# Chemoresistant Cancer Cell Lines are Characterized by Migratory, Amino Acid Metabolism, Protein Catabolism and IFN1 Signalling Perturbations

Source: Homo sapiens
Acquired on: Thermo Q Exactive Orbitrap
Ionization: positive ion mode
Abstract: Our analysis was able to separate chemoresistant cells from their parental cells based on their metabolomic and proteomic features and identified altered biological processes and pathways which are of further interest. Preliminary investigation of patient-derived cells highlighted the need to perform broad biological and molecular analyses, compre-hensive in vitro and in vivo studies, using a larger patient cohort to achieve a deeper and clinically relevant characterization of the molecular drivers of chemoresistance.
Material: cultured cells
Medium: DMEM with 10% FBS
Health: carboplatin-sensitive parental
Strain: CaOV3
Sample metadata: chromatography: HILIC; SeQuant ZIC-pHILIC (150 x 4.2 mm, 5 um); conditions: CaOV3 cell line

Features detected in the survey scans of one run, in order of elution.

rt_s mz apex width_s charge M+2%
550 176.0707 1.2e6 9 - -
550 810.5948 1.1e6 5 - -
551 191.0776 4.2e6 10 - -
551 330.1191 3.1e6 14 - -
551 144.9730 1.2e6 16 - -
551 366.0945 2.6e6 16 - -
551 186.0764 2.6e6 12 - -
552 144.9704 1.8e6 25 - -
552 294.1207 1.2e6 12 - -
552 561.2093 1.2e6 15 - -
552 131.0492 1.1e6 11 - -
552 311.1598 9.6e5 10 - -
553 214.0642 5.9e6 24 - -
553 126.0663 1.4e6 10 - -
553 172.0799 1.4e6 18 - -
553 234.0775 1.3e6 16 - -
554 643.2681 3.2e6 12 1 -
554 156.0656 2.4e6 12 - -
554 405.8225 1.1e6 13 - -
554 304.1364 1.0e6 5 - -
554 128.1071 9.5e5 7 - -
555 279.1316 5.3e6 11 - -
555 506.7080 1.5e6 4 - -
555 503.1197 1.3e6 15 - -
555 326.1574 1.2e6 15 - -
555 144.9597 1.2e6 14 - -
555 167.0758 1.1e6 7 - -
555 500.7128 1.0e6 23 - -
556 333.1768 1.4e6 12 - -
557 259.1401 2.4e6 12 - -
557 218.0182 1.6e6 15 - -
557 202.9992 1.3e6 10 - -
557 446.8502 1.2e6 21 - -
558 341.7640 1.7e6 31 - -
558 136.0482 1.6e6 14 - -
558 483.8121 1.3e6 12 - -
559 340.2356 6.0e6 12 1 -
559 349.2649 3.0e6 25 - -
559 175.9882 2.4e6 11 - -
559 113.4533 2.3e6 10 - -
559 114.6837 2.2e6 8 - -
559 309.9435 1.7e6 12 - -
559 235.9257 1.2e6 5 - -
559 377.9793 1.2e6 10 - -
560 396.8780 5.6e6 11 - -
560 158.1177 3.5e6 13 - -
560 398.8762 3.0e6 10 - -
560 224.1283 2.5e6 17 - -
560 402.1055 2.1e6 7 - -
560 487.8085 1.6e6 9 - -
560 566.4022 1.1e6 9 - -
561 394.8797 3.7e6 14 - -
561 429.1957 2.4e6 8 - -
561 328.1590 1.2e6 8 - -
561 425.1695 1.0e6 7 - -
561 114.0361 6.2e6 11 - -
561 486.2927 5.1e6 10 1 -
561 86.0713 2.2e6 11 - -
561 227.1063 2.1e6 9 - -
561 194.1178 1.5e6 41 - -
561 177.9861 1.2e6 11 - -
562 114.0333 7.2e6 14 - -
562 339.1411 5.4e6 9 - -
562 227.0878 1.7e6 5 - -
562 469.1350 1.6e6 12 - -
562 485.8107 1.6e6 14 - -
562 144.9628 1.1e6 6 - -
564 411.1735 1.5e6 9 - -
564 215.1393 1.5e6 58 - -
564 227.6771 1.3e6 6 - -
564 279.1449 1.3e6 12 - -
564 340.2812 1.3e6 16 - -
565 335.1060 2.9e6 13 - -
565 141.1136 2.4e6 32 - -
565 349.7666 1.2e6 12 - -
565 168.0325 1.2e6 10 - -
566 226.0825 3.7e6 11 - -
566 181.0531 1.6e6 6 - -
566 158.1654 1.1e6 8 - -
566 100.0395 9.7e5 9 - -
567 114.0797 4.5e6 5 - -
567 505.2431 3.7e6 11 1 -
567 237.0869 3.2e6 13 - -
567 191.0848 2.5e6 13 - -
567 218.1025 2.2e6 10 - -
567 104.0708 1.4e6 9 - -
567 784.5826 1.3e6 10 - -
567 117.0661 1.0e6 5 - -
568 174.0222 3.7e6 12 - -
568 170.0925 1.5e6 9 - -
568 144.9732 1.4e6 9 - -
568 86.0965 1.4e6 30 - -
568 398.1287 1.2e6 9 - -
569 294.1271 2.8e6 8 - -
569 91.0542 1.4e6 6 - -
570 298.1146 3.5e6 14 - -
570 258.1337 2.9e6 9 - -
570 85.0284 1.7e6 8 - -
570 375.2388 1.5e6 12 - -
570 246.1238 1.5e6 11 - -
